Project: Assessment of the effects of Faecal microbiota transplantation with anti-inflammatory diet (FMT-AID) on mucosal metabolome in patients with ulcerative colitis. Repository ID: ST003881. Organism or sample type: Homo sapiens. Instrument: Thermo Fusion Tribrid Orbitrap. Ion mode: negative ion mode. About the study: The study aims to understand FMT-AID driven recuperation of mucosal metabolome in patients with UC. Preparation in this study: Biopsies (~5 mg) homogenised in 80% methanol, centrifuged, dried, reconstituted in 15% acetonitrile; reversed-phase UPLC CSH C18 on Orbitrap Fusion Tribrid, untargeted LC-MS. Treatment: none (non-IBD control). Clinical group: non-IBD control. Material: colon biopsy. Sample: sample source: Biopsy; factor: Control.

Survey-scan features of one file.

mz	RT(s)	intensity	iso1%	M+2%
256.8221	122	3.1e4	-	-
258.8191	122	3.0e4	-	-
301.8262	122	3.0e4	-	-
279.8580	122	2.8e4	-	-
277.8609	122	2.7e4	-	-
230.8432	122	2.6e4	-	-
315.8335	122	2.3e4	-	-
229.8820	122	2.2e4	-	-
261.8134	122	2.0e4	-	-
233.8778	122	2.0e4	-	-
203.0188	122	1.8e4	-	-
317.8306	122	1.7e4	-	-
140.9938	122	1.6e4	-	-
211.0492	122	1.5e4	-	-
163.8973	122	1.4e4	-	-
271.0574	122	1.2e4	-	-
277.8769	122	1.1e4	-	-
207.0683	122	7.4e3	-	-
175.0437	122	6.6e3	-	-
174.9779	123	2.3e4	-	-
176.8749	123	1.6e4	-	-
187.0029	123	1.4e4	-	-
183.8483	123	1.3e4	-	-
244.0464	123	1.1e4	-	-
238.0253	123	8.9e3	-	-
290.9291	123	8.4e3	-	-
174.9595	123	8.3e3	-	-
325.8623	123	6.1e3	-	-
172.9622	125	3.4e4	-	-
145.0142	125	1.8e4	-	-
174.9641	125	1.2e4	-	-
150.9802	125	1.1e4	-	-
264.1372	125	1.0e4	-	-
123.9463	125	6.7e3	-	-
237.9946	127	3.0e4	-	-
221.0780	127	2.5e4	-	-
236.9688	127	2.4e4	-	-
175.0724	127	1.7e4	-	-
194.9274	127	1.2e4	-	-
370.9963	127	1.1e4	-	-
96.9707	127	9.6e3	-	-
210.9819	127	7.5e3	-	-
242.0072	129	8.3e4	-	-
164.9569	129	5.5e4	-	-
275.0101	129	4.6e4	-	-
326.9719	129	2.0e4	-	-
196.8852	129	1.7e4	-	-
151.0219	129	1.4e4	-	-
236.9783	129	9.2e3	-	-
214.9962	129	8.9e3	-	-
252.9967	129	7.9e3	-	-
117.0337	129	7.8e3	-	-
71.0136	131	8.7e4	-	-
73.0293	131	7.8e4	-	-
185.0067	131	5.3e4	-	-
204.9425	131	3.7e4	-	-
244.9617	131	3.4e4	-	-
200.9717	131	2.6e4	-	-
161.0091	131	2.3e4	-	-
250.9787	131	1.7e4	-	-
212.9807	131	1.6e4	-	-
231.0148	131	1.4e4	-	-
126.0195	131	1.4e4	-	-
312.9491	131	1.3e4	-	-
189.0212	131	1.2e4	-	-
255.0124	131	9.4e3	-	-
322.9886	131	8.7e3	-	-
214.9289	131	7.7e3	-	-
101.0050	131	7.6e3	-	-
153.0192	131	7.5e3	-	-
208.9322	131	6.3e3	-	-
361.0892	132	4.1e4	-	-
247.0937	132	3.6e4	-	-
188.0564	132	3.3e4	-	-
206.9888	132	2.1e4	-	-
269.0529	132	1.6e4	-	-
261.9419	132	1.6e4	-	-
305.9318	132	1.4e4	-	-
114.9898	132	1.2e4	-	-
267.0253	132	1.2e4	-	-
216.9445	132	9.7e3	-	-
90.9960	132	8.4e3	-	-
351.1128	134	7.7e4	16	-
90.9938	134	3.8e4	-	-
151.0054	134	2.8e4	-	-
108.0202	134	2.1e4	-	-
234.9531	134	1.9e4	-	-
89.0149	134	1.9e4	-	-
248.9937	134	1.9e4	-	-
203.9461	134	1.8e4	-	-
146.9232	134	1.7e4	-	-
151.0476	134	1.7e4	-	-
233.9469	134	1.3e4	-	-
291.0349	134	1.1e4	-	-
199.9813	134	1.1e4	-	-
290.9443	134	1.1e4	-	-
298.9569	134	8.5e3	-	-
102.9330	134	7.0e3	-	-
395.0959	136	6.5e4	-	-
152.0231	136	6.3e4	-	-
250.9515	136	4.7e4	-	-
270.9757	136	4.6e4	-	-
303.0597	136	4.0e4	-	-
280.9843	136	3.8e4	-	-
249.0032	136	3.1e4	-	-
289.0193	136	2.4e4	-	-
325.0414	136	2.3e4	-	-
287.0012	136	2.3e4	-	-
267.0373	136	2.1e4	-	-
204.0336	136	2.1e4	-	-
280.0689	136	1.7e4	-	-
270.9851	136	1.4e4	-	-
150.0182	136	1.4e4	-	-
277.9368	136	1.1e4	-	-
96.9617	136	1.0e4	-	-
312.9692	136	8.9e3	-	-
313.9594	136	8.9e3	-	-
566.0512	136	7.2e3	-	-
296.9567	136	6.3e3	-	-
236.0039	138	2.5e4	-	-
448.0769	138	2.4e4	-	-
348.9715	138	1.0e4	-	-
234.9626	138	8.4e3	-	-
177.0205	138	6.4e3	-	-
470.0588	139	8.1e3	-	-
449.0263	139	7.3e3	-	-
282.0360	139	5.4e3	-	-
278.8801	141	6.2e3	-	-
372.1051	143	4.4e4	-	-
324.9897	143	1.2e4	-	-
196.0616	143	7.0e3	-	-
300.0161	143	6.2e3	-	-
180.0666	145	6.1e4	-	-
171.0274	145	3.1e4	-	-
310.0247	145	1.8e4	-	-
289.0772	145	1.5e4	-	-
276.0177	145	1.3e4	-	-
232.9446	145	1.1e4	-	-
116.9315	145	6.2e3	-	-
359.8526	145	6.0e3	-	-
321.0154	146	3.4e4	-	-
383.1227	146	1.3e4	-	-
243.0544	146	1.3e4	-	-
284.0257	146	1.2e4	-	-
197.0317	146	1.1e4	-	-
378.0121	146	1.0e4	-	-
342.9973	146	9.3e3	-	-
300.0256	146	8.7e3	-	-
368.9922	146	6.7e3	-	-
118.0508	146	6.2e3	-	-
185.9625	146	5.5e3	-	-
88.0402	148	3.6e4	-	-
418.0972	148	3.4e4	20	-
316.0415	148	2.7e4	-	-
247.9625	148	1.7e4	-	-
278.0182	148	1.5e4	-	-
347.1097	148	1.0e4	-	-
406.1046	148	9.3e3	-	-
394.9592	148	6.5e3	-	-
221.9469	148	6.5e3	-	-
374.1207	150	5.3e4	17	-
198.0384	150	2.6e4	-	-
164.8954	150	7.9e3	-	-
306.0677	150	6.9e3	-	-
201.1132	150	5.6e3	-	-
359.0734	152	8.9e4	16	-
319.0784	152	7.3e4	11	-
289.0777	152	2.2e4	-	-
331.0785	152	2.1e4	-	-
243.0698	152	1.9e4	-	-
473.0741	152	1.9e4	-	-
289.0573	152	1.8e4	-	-
289.0130	152	1.4e4	-	-
333.0321	152	1.3e4	-	-
554.1235	152	1.3e4	-	-
243.0203	152	1.3e4	-	-
430.9994	152	1.2e4	-	-
363.0117	152	1.1e4	-	-
307.0553	152	1.1e4	-	-
333.0579	152	1.1e4	-	-
393.9413	152	1.0e4	-	-
594.1795	152	8.1e3	-	-
112.0232	152	7.6e3	-	-
259.9338	152	7.6e3	-	-
299.1349	152	7.2e3	-	-
301.0209	152	6.6e3	-	-
333.0941	154	9.4e4	13	-
341.0389	154	8.6e4	-	-
379.0373	154	7.5e4	10	-
357.0554	154	6.8e4	13	-
290.0651	154	2.4e4	-	-
244.0595	154	2.4e4	-	-
110.0246	154	2.4e4	-	-
200.0564	154	2.3e4	-	-
269.0589	154	1.8e4	-	-
342.9875	154	1.8e4	-	-
437.9673	154	1.7e4	-	-
373.0203	154	1.3e4	-	-
458.1184	154	8.1e3	-	-
349.0889	154	8.1e3	-	-
165.0404	154	7.7e3	-	-
419.0260	154	7.5e3	-	-
72.2667	154	7.0e3	-	-
182.0458	154	5.7e3	-	-
103.9200	154	5.4e3	-	-
412.0611	154	5.3e3	-	-
387.9849	155	8.4e4	-	-
173.5387	155	3.7e4	-	-
191.9462	155	3.0e4	-	-
289.0588	155	2.0e4	-	-
243.0551	155	1.9e4	-	-
455.9724	155	1.9e4	-	-
140.0352	155	1.7e4	-	-
377.9559	155	7.5e3	-	-
199.0976	155	6.6e3	-	-
155.8740	155	6.2e3	-	-
541.0614	155	6.1e3	-	-
234.9774	157	9.7e3	-	-
389.0028	159	1.3e4	-	-
118.9984	159	1.2e4	-	-
370.9979	159	1.1e4	-	-
260.0454	159	9.3e3	-	-
106.0225	159	8.3e3	-	-
187.8888	159	7.8e3	-	-
98.9557	161	8.4e4	-	-
157.9008	161	3.0e4	-	-
104.0207	161	1.6e4	-	-
273.0731	161	1.3e4	-	-
208.9738	161	8.5e3	-	-
215.0520	161	7.4e3	-	-
201.9061	161	6.3e3	-	-
72.9929	162	5.1e4	-	-
105.0171	162	3.4e4	-	-
146.9658	164	9.1e4	-	-
142.9137	164	1.1e4	-	-
150.0262	164	9.1e3	-	-
164.8954	164	8.6e3	-	-
236.8780	164	8.5e3	-	-
110.9756	164	7.5e3	-	-
252.9164	164	7.5e3	-	-
177.0206	164	6.9e3	-	-
211.0612	164	6.3e3	-	-
422.0878	164	6.1e3	-	-
169.0505	164	6.1e3	-	-
178.8804	164	5.9e3	-	-
226.9661	164	5.5e3	-	-
176.9521	164	5.2e3	-	-
248.9001	166	4.0e4	-	-
160.8926	166	1.4e4	-	-
143.9326	166	1.1e4	-	-
303.9811	166	1.1e4	-	-
399.0101	166	1.0e4	-	-
202.9158	166	9.7e3	-	-
238.8915	166	8.9e3	-	-
449.0264	166	6.4e3	-	-
241.8826	168	6.4e4	-	-
283.9028	168	4.6e4	-	-
186.9036	168	2.2e4	-	-
232.9351	168	1.5e4	-	-
309.9981	168	9.6e3	-	-
328.9039	168	8.3e3	-	-
102.9486	168	6.5e3	-	-
320.8865	168	6.2e3	-	-
188.9331	168	5.5e3	-	-
194.9898	168	5.2e3	-	-
174.0230	170	5.0e4	-	-
242.0106	170	3.8e4	-	-
90.9936	170	3.8e4	-	-
142.9961	170	2.8e4	-	-
89.0146	170	1.7e4	-	-
320.0924	170	1.6e4	-	-
316.8874	170	1.6e4	-	-
130.0331	170	1.2e4	-	-
162.9337	170	1.1e4	-	-
248.9189	170	1.1e4	-	-
96.9493	170	9.6e3	-	-
440.8892	170	9.4e3	-	-
227.8944	170	8.5e3	-	-
268.8685	170	7.9e3	-	-
85.0293	170	7.6e3	-	-
403.8787	170	5.9e3	-	-
206.9677	171	1.9e4	-	-
196.9855	171	1.7e4	-	-
204.9667	171	1.5e4	-	-
258.9161	171	1.3e4	-	-
118.9326	171	1.2e4	-	-
251.9383	171	9.6e3	-	-
285.0730	171	8.8e3	-	-
359.8713	171	8.4e3	-	-
294.9838	171	6.9e3	-	-
75.0013	171	6.7e3	-	-
291.8746	171	6.3e3	-	-
112.9719	171	5.7e3	-	-
131.0542	171	5.5e3	-	-
198.0384	171	5.3e3	-	-
303.0836	173	4.4e4	10	-
91.0131	173	3.8e4	-	-
180.9125	173	1.9e4	-	-
89.0335	173	1.6e4	-	-
340.9931	173	1.4e4	-	-
305.9317	173	8.5e3	-	-
293.9725	173	8.4e3	-	-
266.0896	173	8.1e3	-	-
437.9060	173	7.8e3	-	-
437.8488	173	7.6e3	-	-
281.9502	173	7.3e3	-	-
325.0656	173	6.9e3	-	-
262.9119	173	6.9e3	-	-
228.9603	173	6.3e3	-	-
421.8838	173	6.0e3	-	-
360.9709	175	5.0e4	-	-
254.9171	175	2.2e4	-	-
309.8701	175	2.0e4	-	-
173.0067	175	2.0e4	-	-
205.9359	175	1.9e4	-	-
391.9005	175	1.9e4	-	-
76.0119	175	1.8e4	-	-
261.8511	175	1.7e4	-	-
190.8884	175	1.3e4	-	-
291.8838	175	1.3e4	-	-
198.8853	175	1.1e4	-	-
119.9468	175	9.0e3	-	-
356.8308	175	8.5e3	-	-
203.9364	175	7.9e3	-	-
326.9037	175	7.2e3	-	-
161.0262	175	6.7e3	-	-
185.9626	175	6.5e3	-	-
142.9532	175	5.8e3	-	-
186.9295	177	5.0e4	-	-
171.0274	177	4.2e4	-	-
291.8652	177	3.2e4	-	-
302.0663	177	3.0e4	-	-
179.9362	177	2.0e4	-	-
162.8933	177	1.9e4	-	-
98.9642	177	1.7e4	-	-
232.9981	177	1.5e4	-	-
97.9593	177	1.4e4	-	-
205.9327	177	1.3e4	-	-
213.8877	177	1.1e4	-	-
304.0634	177	1.1e4	-	-
428.9584	177	9.4e3	-	-
208.9738	177	9.1e3	-	-
170.9414	177	8.8e3	-	-
188.8876	177	8.2e3	-	-
243.9471	177	7.2e3	-	-
171.9469	177	6.4e3	-	-
204.8929	177	6.1e3	-	-
167.0349	177	5.4e3	-	-
384.9356	177	5.4e3	-	-
226.9181	178	7.5e4	-	-
248.9606	178	4.3e4	-	-
359.8526	178	1.5e4	-	-
237.0882	178	1.0e4	-	-
163.0611	178	6.9e3	-	-
123.9463	178	6.8e3	-	-
196.9411	178	6.6e3	-	-
222.9895	178	6.3e3	-	-
286.9699	178	6.3e3	-	-
118.0508	178	5.9e3	-	-
163.8973	178	5.8e3	-	-
201.1133	178	5.4e3	-	-
266.9240	178	5.3e3	-	-
137.0355	178	5.3e3	-	-
198.9364	180	6.0e4	-	-
275.9188	180	1.6e4	-	-
89.0151	180	1.4e4	-	-
219.9313	180	9.4e3	-	-
380.0156	180	9.0e3	-	-
197.9402	180	7.3e3	-	-
250.9787	180	6.8e3	-	-
132.8677	180	6.8e3	-	-
77.0128	180	6.7e3	-	-
135.9019	180	5.4e3	-	-
278.8801	180	5.3e3	-	-
89.0336	182	1.7e4	-	-
159.8938	182	1.3e4	-	-
446.9061	182	8.8e3	-	-
166.9432	182	8.0e3	-	-
322.8869	182	7.1e3	-	-
286.9085	182	6.3e3	-	-
149.0454	182	4.8e3	-	-
73.9704	184	1.3e4	-	-
383.1146	184	1.1e4	-	-
208.9345	184	1.1e4	-	-
158.0141	184	9.1e3	-	-
126.9049	184	8.6e3	-	-
116.9424	184	8.2e3	-	-
232.0286	184	7.8e3	-	-
145.0313	184	7.7e3	-	-
240.8710	184	7.3e3	-	-
75.0158	184	6.7e3	-	-
490.8176	184	6.3e3	-	-
339.9923	186	3.8e4	-	-
79.9572	186	1.1e4	-	-
75.0097	186	9.8e3	-	-
369.8611	186	8.9e3	-	-
152.9957	186	6.7e3	-	-
139.0148	186	6.2e3	-	-
536.8229	186	6.0e3	-	-
161.0454	187	5.9e4	-	-
